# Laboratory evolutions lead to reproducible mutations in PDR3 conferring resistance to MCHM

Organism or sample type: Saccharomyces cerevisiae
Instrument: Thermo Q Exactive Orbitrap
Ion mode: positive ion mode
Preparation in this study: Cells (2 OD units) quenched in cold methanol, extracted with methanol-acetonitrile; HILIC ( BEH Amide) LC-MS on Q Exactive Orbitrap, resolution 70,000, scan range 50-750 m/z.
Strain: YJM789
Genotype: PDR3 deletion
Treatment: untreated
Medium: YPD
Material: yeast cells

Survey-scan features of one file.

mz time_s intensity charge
257.165 30 1.2e6 1
185.108 30 8.8e5 -
183.095 30 3.1e5 -
194.154 30 2.0e5 -
201.139 30 1.9e5 -
219.098 30 1.5e5 -
241.080 30 7.6e4 -
184.064 30 2.3e6 1
206.046 30 8.4e5 -
223.181 30 3.0e5 -
173.071 30 2.1e5 -
276.135 30 1.5e5 -
326.172 30 1.5e5 -
148.112 30 1.3e5 -
290.153 30 1.2e5 -
314.196 30 7.8e4 -
147.064 30 7.2e4 -
245.095 31 7.5e5 -
144.139 31 6.6e5 -
187.123 31 6.0e5 -
265.191 31 5.6e5 -
228.233 31 4.6e5 -
267.078 31 3.5e5 -
180.139 31 3.2e5 -
153.139 31 2.8e5 -
275.075 31 2.4e5 -
161.108 31 1.3e5 -
181.097 31 1.2e5 -
374.254 31 1.0e5 -
253.093 32 6.5e5 -
137.046 32 4.7e5 -
368.292 32 3.5e5 -
209.165 32 3.3e5 -
116.144 32 2.0e5 -
134.097 32 1.8e5 -
239.225 32 1.6e5 -
121.065 32 1.6e5 -
137.101 32 1.4e5 -
249.085 32 9.6e4 -
432.296 32 8.8e4 -
103.125 32 8.7e4 -
227.103 33 1.7e6 1
181.080 33 5.2e5 -
138.115 33 4.7e5 -
251.176 33 4.4e5 -
175.072 33 4.0e5 -
230.118 33 2.2e5 -
219.036 33 1.9e5 -
157.170 33 1.5e5 -
166.123 33 1.4e5 -
158.045 33 1.3e5 -
83.064 33 1.0e5 -
438.270 33 9.9e4 -
240.144 33 7.1e4 -
139.123 34 1.1e6 -
189.087 34 8.4e5 -
173.108 34 7.7e5 -
211.069 34 6.6e5 -
293.113 34 4.3e5 -
138.105 34 2.8e5 -
171.113 34 2.1e5 -
169.170 34 2.0e5 -
221.092 34 1.9e5 -
178.993 34 1.8e5 -
245.165 34 1.5e5 -
318.166 34 1.1e5 -
158.097 34 1.1e5 -
301.285 34 9.6e4 -
158.060 34 9.6e4 -
191.978 34 9.4e4 -
381.189 34 9.3e4 -
289.163 34 9.1e4 -
185.165 34 9.1e4 -
84.045 34 8.3e4 -
311.147 34 8.2e4 -
231.121 34 6.6e4 -
272.186 34 1.9e6 1
178.134 34 1.6e6 1
195.150 34 5.0e5 -
237.160 34 3.3e5 -
460.254 34 1.3e5 -
151.097 34 1.1e5 -
378.358 34 1.1e5 -
438.343 34 1.1e5 -
144.066 34 1.0e5 -
198.186 34 9.2e4 -
318.279 34 8.3e4 -
391.341 34 7.7e4 -
329.194 34 6.5e4 -
215.118 35 1.6e6 1
140.053 35 6.6e5 -
200.107 35 4.0e5 -
208.064 35 3.6e5 -
243.098 35 2.7e5 -
108.081 35 2.5e5 -
230.046 35 2.2e5 -
167.064 35 1.9e5 -
154.134 35 1.7e5 -
314.129 35 1.6e5 -
114.128 35 1.4e5 -
120.081 35 1.0e5 -
207.150 35 9.1e4 -
169.086 35 7.5e4 -
397.184 35 7.3e4 -
159.092 36 1.1e6 -
205.065 36 9.1e5 -
122.097 36 5.7e5 -
124.100 36 5.3e5 -
211.123 36 2.4e5 -
157.097 36 2.2e5 -
136.100 36 2.0e5 -
152.107 36 2.0e5 -
124.089 36 2.0e5 -
231.150 36 1.9e5 -
246.170 36 1.7e5 -
169.097 36 1.5e5 -
322.138 36 1.1e5 -
125.108 37 9.8e5 -
201.087 37 5.6e5 -
300.156 37 4.5e5 -
231.036 37 3.2e5 -
146.154 37 2.9e5 -
245.077 37 2.6e5 -
164.107 37 2.1e5 -
156.139 37 1.1e5 -
312.114 37 9.3e4 -
496.276 37 7.6e4 -
187.072 38 1.7e6 1
223.144 38 8.8e5 1
169.061 38 4.0e5 -
169.134 38 3.1e5 -
113.035 38 1.8e5 -
417.100 38 1.5e5 -
194.154 38 1.3e5 -
257.113 38 9.8e4 -
117.066 38 6.8e4 -
201.103 38 6.7e5 -
141.139 38 4.9e5 -
217.134 38 3.9e5 -
147.092 38 3.7e5 -
198.095 38 1.3e5 -
80.994 38 8.0e4 -
167.118 39 2.1e6 1
121.076 39 1.1e6 -
145.076 39 9.3e5 -
248.222 39 8.8e5 -
188.165 39 1.4e5 -
145.061 40 1.0e6 -
181.134 40 9.9e5 -
165.103 40 6.5e5 -
233.129 40 2.9e5 -
186.088 40 2.8e5 -
98.097 40 2.6e5 -
177.102 40 2.0e5 -
163.072 40 1.7e5 -
57.034 40 1.3e5 -
120.066 40 1.3e5 -
197.092 40 1.2e5 -
253.191 40 1.2e5 -
259.144 40 1.0e5 -
117.111 40 9.4e4 -
193.134 41 1.1e6 1
217.020 41 7.5e5 -
150.092 41 7.5e5 -
173.056 41 5.9e5 -
139.087 41 4.3e5 -
155.045 41 2.3e5 -
286.140 41 1.9e5 -
130.123 41 1.7e5 -
174.149 41 1.5e5 -
229.118 41 1.5e5 -
301.998 41 1.5e5 -
202.181 41 1.3e5 -
111.056 41 1.2e5 -
286.104 41 7.8e4 -
85.029 42 7.8e5 -
111.092 42 6.7e5 -
138.092 42 6.5e5 -
162.078 42 3.7e5 -
203.118 42 2.6e5 -
142.123 42 2.4e5 -
59.073 42 2.4e5 -
235.145 42 2.0e5 -
150.103 42 1.6e5 -
83.064 42 1.5e5 -
191.118 42 1.2e5 -
100.088 42 1.1e5 -
245.129 42 9.7e4 -
196.126 42 9.5e4 -
393.377 42 9.3e4 -
154.061 42 8.6e4 -
259.152 42 8.0e4 -
352.306 42 6.9e4 -
153.102 42 1.7e6 1
227.118 42 3.8e5 -
239.176 42 2.2e5 -
199.144 42 9.7e4 -
126.103 42 9.1e4 -
344.316 42 8.8e4 -
60.082 43 2.2e6 -
58.066 43 1.2e6 -
59.074 43 7.2e5 -
155.118 43 3.3e5 -
211.145 43 2.3e5 -
96.069 43 1.4e5 -
106.040 43 9.7e4 -
421.317 43 9.0e4 -
278.114 43 8.9e4 -
204.131 44 1.8e6 -
138.043 44 7.3e5 -
219.113 44 6.1e5 -
131.061 44 3.2e5 -
200.055 44 2.6e5 -
129.139 44 2.1e5 -
182.104 44 2.0e5 -
147.077 44 1.3e5 -
212.065 44 1.3e5 -
289.126 44 1.2e5 -
184.170 44 1.2e5 -
130.087 45 7.9e5 -
181.010 45 4.9e5 -
179.118 45 4.9e5 -
190.083 45 2.9e5 -
61.039 45 2.8e5 -
71.086 45 2.0e5 -
136.087 45 1.7e5 -
406.353 45 9.8e4 -
205.121 46 1.7e6 -
102.092 46 7.8e5 -
429.221 46 5.4e5 -
331.209 46 4.7e5 -
175.002 46 4.6e5 -
145.050 46 4.6e5 -
51.031 46 4.5e5 -
136.076 46 3.2e5 -
473.345 46 2.5e5 -
122.925 46 2.2e5 -
178.072 46 2.0e5 -
301.163 46 1.2e5 -
189.087 46 1.2e5 -
427.303 46 1.1e5 -
289.163 46 1.0e5 -
105.070 46 2.1e6 -
330.166 46 1.3e6 1
307.223 46 8.4e5 -
385.293 46 8.0e5 -
195.113 46 6.6e5 -
242.079 46 6.5e5 -
58.065 46 5.1e5 -
429.319 46 3.7e5 -
413.324 46 3.5e5 1
167.032 46 3.4e5 -
311.083 46 3.4e5 -
284.064 46 3.0e5 -
352.148 46 2.7e5 -
294.093 46 2.6e5 -
326.378 46 2.0e5 -
389.251 46 1.7e5 -
443.298 46 1.4e5 -
373.220 46 1.4e5 -
271.152 46 1.3e5 -
570.458 46 1.3e5 -
399.308 46 1.3e5 -
487.360 46 1.2e5 -
274.171 46 1.2e5 -
375.345 46 1.1e5 -
183.092 47 1.8e6 1
152.071 47 2.9e5 -
399.272 47 2.7e5 -
374.130 47 2.0e5 -
443.334 47 1.9e5 -
743.212 47 1.7e5 -
156.139 47 1.4e5 -
466.374 47 1.3e5 -
355.282 47 1.1e5 -
586.379 47 8.4e4 -
113.108 48 9.1e5 -
180.102 48 6.8e5 -
139.087 48 6.5e5 -
231.098 48 6.0e5 -
122.092 48 6.0e5 -
97.077 48 5.9e5 -
369.298 48 5.7e5 1
101.108 48 4.5e5 -
191.066 48 2.8e5 -
275.061 48 2.2e5 -
211.090 48 2.2e5 -
258.135 48 1.2e5 -
285.335 48 1.1e5 -
197.129 49 1.8e6 1
341.266 49 1.6e6 1
217.105 49 1.3e6 1
181.145 49 1.2e6 -
118.066 49 1.2e6 -
129.103 49 1.0e6 -
173.202 49 9.1e5 -
273.167 49 8.5e5 -
163.123 49 7.8e5 -
99.092 49 7.7e5 -
261.131 49 7.3e5 -
221.129 49 6.2e5 -
128.107 49 6.0e5 -
215.126 49 4.4e5 -
440.374 49 4.1e5 -
536.301 49 3.3e5 -
221.059 49 2.9e5 -
103.055 49 2.5e5 -
57.071 49 2.3e5 -
229.141 49 2.3e5 -
225.160 49 2.1e5 -
360.238 49 1.8e5 -
149.056 49 1.6e5 -
102.125 49 1.4e5 -
151.087 49 1.1e5 -
176.129 49 8.7e4 -
72.082 50 1.2e6 -
386.296 50 2.0e5 -
168.099 50 1.8e5 -
233.129 50 1.6e5 -
249.108 50 1.4e5 -
131.016 50 1.1e5 -
75.094 50 1.1e5 -
680.480 50 1.0e5 -
318.279 50 9.9e4 -
268.212 50 8.8e4 -
106.050 50 7.6e4 -
100.113 50 2.3e6 1
124.076 50 1.4e6 -
141.102 50 6.4e5 -
147.115 50 3.1e5 -
181.097 50 3.0e5 -
457.350 50 2.1e5 -
383.193 50 1.8e5 -
393.210 50 1.3e5 -
383.277 50 1.3e5 -
433.242 50 1.2e5 -
369.225 50 1.1e5 -
245.100 50 1.0e5 -
405.174 50 1.0e5 -
344.316 50 8.0e4 -
384.296 50 7.9e4 -
229.155 51 8.5e5 -
109.077 51 4.8e5 -
207.113 51 3.8e5 -
265.097 51 2.7e5 -
155.129 51 2.3e5 -
87.045 51 1.7e5 -
313.234 51 1.4e5 -
311.147 51 1.2e5 -
237.135 51 1.1e5 -
114.128 51 9.9e4 -
283.167 51 7.8e4 -
166.087 52 1.8e6 1
124.087 52 1.2e6 -
107.967 52 4.1e5 -
305.157 52 3.6e5 -
202.144 52 2.6e5 -
195.161 52 2.2e5 -
114.103 52 2.0e5 -
245.136 52 1.3e5 -
215.139 52 1.2e5 -
385.183 52 1.2e5 -
488.301 52 1.1e5 -
199.144 52 1.1e5 -
189.102 52 9.3e4 -
336.202 52 9.2e4 -
436.254 52 8.9e4 -
241.155 53 6.7e5 -
357.177 53 5.8e5 1
148.994 53 2.8e5 -
223.144 53 2.1e5 -
125.071 53 1.6e5 -
88.088 53 1.2e5 -
362.217 53 1.1e5 -
418.244 53 1.0e5 -
381.188 53 9.8e4 -
306.264 53 7.9e4 -
325.162 53 7.0e4 -
106.069 54 8.6e5 -
160.108 54 4.2e5 -
89.043 54 2.5e5 -
379.159 54 2.4e5 -
213.103 54 1.9e5 -
364.233 54 1.7e5 -
295.152 54 1.6e5 -
708.512 54 1.6e5 1
548.379 54 1.5e5 -
390.248 54 1.4e5 -
523.325 54 1.3e5 -
376.233 54 1.2e5 -
119.061 54 9.7e4 -
406.244 54 9.4e4 -
284.171 54 8.6e4 -
262.134 54 8.4e4 -
144.081 54 7.8e5 -
85.077 54 7.0e5 -
161.108 54 5.1e5 -
164.093 54 2.8e5 -
334.295 54 1.0e5 -
383.204 54 8.6e4 -
